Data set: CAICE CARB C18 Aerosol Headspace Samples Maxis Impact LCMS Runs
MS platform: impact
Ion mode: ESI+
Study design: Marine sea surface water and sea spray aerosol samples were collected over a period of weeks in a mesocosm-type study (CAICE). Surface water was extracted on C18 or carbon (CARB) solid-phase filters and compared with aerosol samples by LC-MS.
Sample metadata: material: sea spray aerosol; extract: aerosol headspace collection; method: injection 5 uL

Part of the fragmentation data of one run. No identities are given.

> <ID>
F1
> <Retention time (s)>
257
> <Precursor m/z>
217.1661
1. m/z:132.0689 intensity:999
2. m/z:145.0773 intensity:487
3. m/z:131.0608 intensity:191
4. m/z:133.0735 intensity:173
5. m/z:146.0846 intensity:114
6. m/z:119.0609 intensity:86
7. m/z:132.9580 intensity:77
8. m/z:159.0928 intensity:74
9. m/z:114.9458 intensity:49
10. m/z:98.9756 intensity:46
END

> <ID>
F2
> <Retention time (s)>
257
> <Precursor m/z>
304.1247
1. m/z:285.1173 intensity:999
2. m/z:286.1199 intensity:583
3. m/z:275.1279 intensity:540
4. m/z:132.0671 intensity:479
5. m/z:287.1312 intensity:403
6. m/z:274.1241 intensity:373
7. m/z:157.0814 intensity:309
8. m/z:133.0752 intensity:293
9. m/z:145.0780 intensity:260
10. m/z:288.1339 intensity:244
11. m/z:185.0724 intensity:237
12. m/z:119.0612 intensity:225
13. m/z:117.0702 intensity:207
14. m/z:173.0686 intensity:197
15. m/z:131.0586 intensity:192
16. m/z:302.1075 intensity:192
17. m/z:259.0873 intensity:190
18. m/z:259.1087 intensity:180
19. m/z:284.1021 intensity:172
20. m/z:144.0717 intensity:168
21. m/z:258.2020 intensity:160
22. m/z:257.2057 intensity:158
END

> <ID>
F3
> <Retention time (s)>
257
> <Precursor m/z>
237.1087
1. m/z:220.0879 intensity:999
2. m/z:218.0717 intensity:611
3. m/z:234.0959 intensity:579
4. m/z:208.0901 intensity:560
5. m/z:235.1025 intensity:548
6. m/z:210.1074 intensity:391
7. m/z:98.9772 intensity:354
8. m/z:182.0759 intensity:337
9. m/z:193.0856 intensity:300
10. m/z:181.0757 intensity:265
11. m/z:196.0963 intensity:265
12. m/z:219.0802 intensity:257
13. m/z:170.0709 intensity:251
14. m/z:144.0550 intensity:248
15. m/z:169.0642 intensity:234
16. m/z:221.1035 intensity:223
17. m/z:193.0639 intensity:217
18. m/z:177.0473 intensity:211
19. m/z:137.0634 intensity:208
20. m/z:233.0828 intensity:200
21. m/z:61.8919 intensity:197
22. m/z:149.0246 intensity:197
END

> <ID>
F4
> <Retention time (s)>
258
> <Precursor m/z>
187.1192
1. m/z:132.0685 intensity:999
2. m/z:131.0614 intensity:602
3. m/z:145.0734 intensity:463
4. m/z:159.0947 intensity:213
5. m/z:146.0878 intensity:208
6. m/z:147.0930 intensity:176
7. m/z:116.0162 intensity:171
8. m/z:118.0081 intensity:163
9. m/z:104.0512 intensity:160
10. m/z:130.0547 intensity:152
11. m/z:130.9952 intensity:152
12. m/z:141.0663 intensity:152
13. m/z:72.0161 intensity:150
14. m/z:121.1000 intensity:150
15. m/z:80.0650 intensity:147
16. m/z:110.0879 intensity:139
17. m/z:96.0739 intensity:137
18. m/z:121.0081 intensity:134
19. m/z:134.0743 intensity:131
20. m/z:104.9966 intensity:129
21. m/z:172.0949 intensity:126
22. m/z:72.8949 intensity:124
END

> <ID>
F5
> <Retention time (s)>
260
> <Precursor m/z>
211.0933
1. m/z:211.0970 intensity:999
2. m/z:184.0873 intensity:408
3. m/z:194.0741 intensity:297
4. m/z:145.0776 intensity:199
5. m/z:167.0596 intensity:181
6. m/z:132.9599 intensity:177
7. m/z:195.0857 intensity:175
8. m/z:150.9719 intensity:172
9. m/z:148.9802 intensity:170
10. m/z:183.0905 intensity:153
11. m/z:185.0910 intensity:140
12. m/z:133.0677 intensity:135
13. m/z:92.0604 intensity:120
14. m/z:129.9639 intensity:120
15. m/z:168.0659 intensity:118
16. m/z:188.9875 intensity:116
17. m/z:139.0565 intensity:113
18. m/z:151.0138 intensity:113
19. m/z:165.0232 intensity:111
20. m/z:170.0712 intensity:111
21. m/z:112.9481 intensity:107
22. m/z:149.8774 intensity:105
END

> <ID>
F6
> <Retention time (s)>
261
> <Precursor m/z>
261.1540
1. m/z:133.0762 intensity:999
2. m/z:243.1510 intensity:447
3. m/z:173.1096 intensity:380
4. m/z:215.1537 intensity:361
5. m/z:132.0702 intensity:323
6. m/z:161.1096 intensity:213
7. m/z:98.9752 intensity:198
8. m/z:159.0923 intensity:193
9. m/z:131.0592 intensity:165
10. m/z:159.0001 intensity:117
11. m/z:201.1061 intensity:98
12. m/z:174.1099 intensity:97
13. m/z:134.0797 intensity:95
14. m/z:145.0772 intensity:95
15. m/z:185.1058 intensity:92
16. m/z:259.1516 intensity:92
17. m/z:213.1420 intensity:87
18. m/z:162.0782 intensity:80
19. m/z:172.1016 intensity:78
20. m/z:244.1483 intensity:77
21. m/z:143.0664 intensity:71
22. m/z:143.0929 intensity:68
END

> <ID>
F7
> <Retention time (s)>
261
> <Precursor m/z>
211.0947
1. m/z:184.0866 intensity:999
2. m/z:194.0738 intensity:787
3. m/z:119.0638 intensity:586
4. m/z:169.0829 intensity:569
5. m/z:132.9576 intensity:519
6. m/z:157.0717 intensity:463
7. m/z:180.0686 intensity:368
8. m/z:182.0835 intensity:357
9. m/z:167.0593 intensity:351
10. m/z:136.0572 intensity:340
11. m/z:145.0780 intensity:335
12. m/z:59.0573 intensity:324
13. m/z:121.0802 intensity:324
14. m/z:158.0861 intensity:324
15. m/z:130.9631 intensity:318
16. m/z:195.1051 intensity:318
17. m/z:131.9574 intensity:313
18. m/z:177.0368 intensity:313
19. m/z:150.9698 intensity:307
20. m/z:207.0340 intensity:307
21. m/z:147.0906 intensity:290
22. m/z:148.9825 intensity:290
END

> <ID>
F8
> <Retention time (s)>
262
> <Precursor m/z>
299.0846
1. m/z:282.0803 intensity:999
2. m/z:272.0969 intensity:863
3. m/z:241.1725 intensity:700
4. m/z:282.1290 intensity:636
5. m/z:144.0594 intensity:539
6. m/z:201.1283 intensity:513
7. m/z:209.1022 intensity:448
8. m/z:211.1276 intensity:441
9. m/z:237.1483 intensity:422
10. m/z:181.0734 intensity:402
11. m/z:190.9637 intensity:402
12. m/z:154.0441 intensity:396
13. m/z:281.1279 intensity:396
14. m/z:256.9710 intensity:383
15. m/z:184.1067 intensity:376
16. m/z:108.9953 intensity:370
17. m/z:235.9840 intensity:363
18. m/z:296.7768 intensity:363
19. m/z:199.0048 intensity:357
20. m/z:167.0379 intensity:350
21. m/z:265.1306 intensity:350
22. m/z:172.0476 intensity:344
END

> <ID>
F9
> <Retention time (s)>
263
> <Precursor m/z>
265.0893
1. m/z:251.1216 intensity:999
2. m/z:252.1265 intensity:417
3. m/z:248.1048 intensity:350
4. m/z:263.0996 intensity:342
5. m/z:249.1430 intensity:321
6. m/z:182.0163 intensity:240
7. m/z:183.0077 intensity:236
8. m/z:165.0723 intensity:226
9. m/z:160.0926 intensity:215
10. m/z:183.0823 intensity:208
11. m/z:161.0705 intensity:198
12. m/z:126.0514 intensity:194
13. m/z:113.0579 intensity:191
14. m/z:146.9193 intensity:191
15. m/z:208.1061 intensity:191
16. m/z:218.0582 intensity:191
17. m/z:247.1027 intensity:191
18. m/z:210.0924 intensity:184
19. m/z:240.0648 intensity:184
20. m/z:131.0611 intensity:180
21. m/z:147.0881 intensity:180
22. m/z:221.1021 intensity:180
END

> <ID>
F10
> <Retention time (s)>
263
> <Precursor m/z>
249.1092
1. m/z:208.0878 intensity:999
2. m/z:234.0924 intensity:786
3. m/z:181.0775 intensity:397
4. m/z:233.0847 intensity:305
5. m/z:207.0797 intensity:261
6. m/z:247.0969 intensity:203
7. m/z:180.0679 intensity:148
8. m/z:232.0888 intensity:124
9. m/z:167.0661 intensity:113
10. m/z:179.0632 intensity:113
11. m/z:209.0915 intensity:102
12. m/z:193.0674 intensity:79
13. m/z:206.0757 intensity:71
14. m/z:221.0864 intensity:70
15. m/z:235.0953 intensity:60
16. m/z:220.0907 intensity:59
17. m/z:194.0800 intensity:52
18. m/z:205.0695 intensity:50
19. m/z:196.0949 intensity:48
20. m/z:168.0658 intensity:45
END

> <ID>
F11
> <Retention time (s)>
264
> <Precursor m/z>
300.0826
1. m/z:272.0970 intensity:999
2. m/z:131.0597 intensity:799
3. m/z:133.0774 intensity:775
4. m/z:197.1086 intensity:716
5. m/z:95.0824 intensity:699
6. m/z:210.1146 intensity:699
7. m/z:145.0780 intensity:691
8. m/z:257.0828 intensity:633
9. m/z:282.0776 intensity:624
10. m/z:285.0941 intensity:624
11. m/z:157.0790 intensity:616
12. m/z:298.1095 intensity:608
13. m/z:283.0913 intensity:575
14. m/z:191.0872 intensity:516
15. m/z:216.0719 intensity:500
16. m/z:178.0701 intensity:491
17. m/z:159.0986 intensity:483
18. m/z:185.0146 intensity:483
19. m/z:61.8966 intensity:466
20. m/z:173.0954 intensity:458
21. m/z:156.9854 intensity:450
22. m/z:175.1368 intensity:450
END

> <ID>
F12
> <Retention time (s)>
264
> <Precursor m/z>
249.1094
1. m/z:208.0882 intensity:999
2. m/z:234.0914 intensity:757
3. m/z:233.0849 intensity:326
4. m/z:181.0771 intensity:314
5. m/z:207.0807 intensity:249
6. m/z:235.0953 intensity:199
7. m/z:180.0683 intensity:168
8. m/z:209.0913 intensity:131
9. m/z:247.0997 intensity:126
10. m/z:179.0603 intensity:93
11. m/z:232.0895 intensity:78
12. m/z:193.0658 intensity:76
13. m/z:167.0614 intensity:72
14. m/z:182.0789 intensity:61
END
